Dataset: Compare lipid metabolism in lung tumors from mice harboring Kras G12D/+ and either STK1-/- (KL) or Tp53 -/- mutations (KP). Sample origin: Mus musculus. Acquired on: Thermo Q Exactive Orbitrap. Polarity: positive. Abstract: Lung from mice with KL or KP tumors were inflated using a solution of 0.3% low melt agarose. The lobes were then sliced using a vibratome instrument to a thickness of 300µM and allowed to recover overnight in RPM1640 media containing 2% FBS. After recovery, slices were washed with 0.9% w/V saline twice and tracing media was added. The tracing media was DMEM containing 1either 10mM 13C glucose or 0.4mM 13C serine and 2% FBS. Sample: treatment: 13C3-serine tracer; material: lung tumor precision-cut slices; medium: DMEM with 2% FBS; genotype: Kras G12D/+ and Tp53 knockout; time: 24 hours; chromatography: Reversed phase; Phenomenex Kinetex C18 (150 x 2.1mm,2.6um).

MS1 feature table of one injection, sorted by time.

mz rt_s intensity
592.350 412 3.0e6
614.332 412 1.8e6
509.337 413 3.6e6
486.349 413 9.2e5
504.306 413 7.4e5
458.347 413 6.3e5
482.324 413 5.4e6
305.268 413 1.7e6
322.295 413 6.1e5
539.312 414 1.3e6
556.442 415 1.3e6
478.293 416 4.5e6
500.275 416 7.4e5
642.342 416 4.6e5
526.293 417 4.4e6
524.275 417 2.7e6
361.273 417 7.0e5
548.274 417 6.4e5
382.262 417 4.8e5
410.266 417 1.1e6
348.274 418 1.8e6
467.290 418 8.7e5
311.294 418 2.7e6
512.416 420 1.8e6
261.242 420 1.3e6
706.465 420 6.3e5
486.324 420 4.8e6
504.334 420 4.5e6
332.321 420 2.1e6
526.316 420 2.0e6
468.313 420 1.8e6
283.224 420 5.0e5
590.321 421 1.9e6
582.295 421 7.1e5
603.388 421 6.0e5
579.387 421 5.6e5
558.295 422 6.0e5
272.258 423 4.6e5
468.389 425 2.4e6
341.305 425 2.0e6
548.274 425 1.8e6
524.274 426 5.1e6
500.274 426 1.2e6
601.334 426 5.9e5
422.324 426 2.3e6
570.355 426 5.1e5
484.282 426 5.0e5
555.388 427 9.2e5
534.295 428 1.3e6
508.339 428 9.6e5
638.402 429 7.0e5
546.256 430 5.0e5
307.333 430 4.1e6
289.323 430 3.3e6
424.363 430 2.6e6
282.279 431 4.7e6
546.355 431 1.7e6
330.246 431 5.5e5
439.341 431 5.2e5
300.290 432 4.9e6
699.371 432 8.8e5
322.271 432 5.0e5
528.308 432 4.9e5
438.394 432 7.4e5
450.358 432 6.7e5
402.357 433 7.8e5
436.282 433 5.0e5
476.275 434 1.1e6
580.361 435 2.6e6
351.229 435 2.5e6
421.340 435 1.4e6
381.336 435 1.0e6
648.384 435 9.9e5
296.295 435 7.8e5
623.316 436 4.0e6
380.337 436 1.9e6
363.310 436 1.6e6
417.336 436 7.2e5
645.298 436 4.9e5
341.305 437 2.3e6
570.355 437 1.6e6
504.307 437 5.3e5
258.279 437 7.9e5
565.313 437 4.7e5
608.392 438 9.8e5
548.295 438 8.3e5
555.388 439 2.5e6
529.323 439 2.0e6
528.320 439 7.2e5
304.321 439 5.1e5
444.368 440 2.2e6
535.299 440 8.2e5
594.307 440 5.3e5
284.331 440 4.9e5
527.317 440 3.2e6
515.313 440 9.6e5
556.391 440 6.8e5
478.329 440 6.7e5
600.324 440 4.7e5
534.295 441 3.4e6
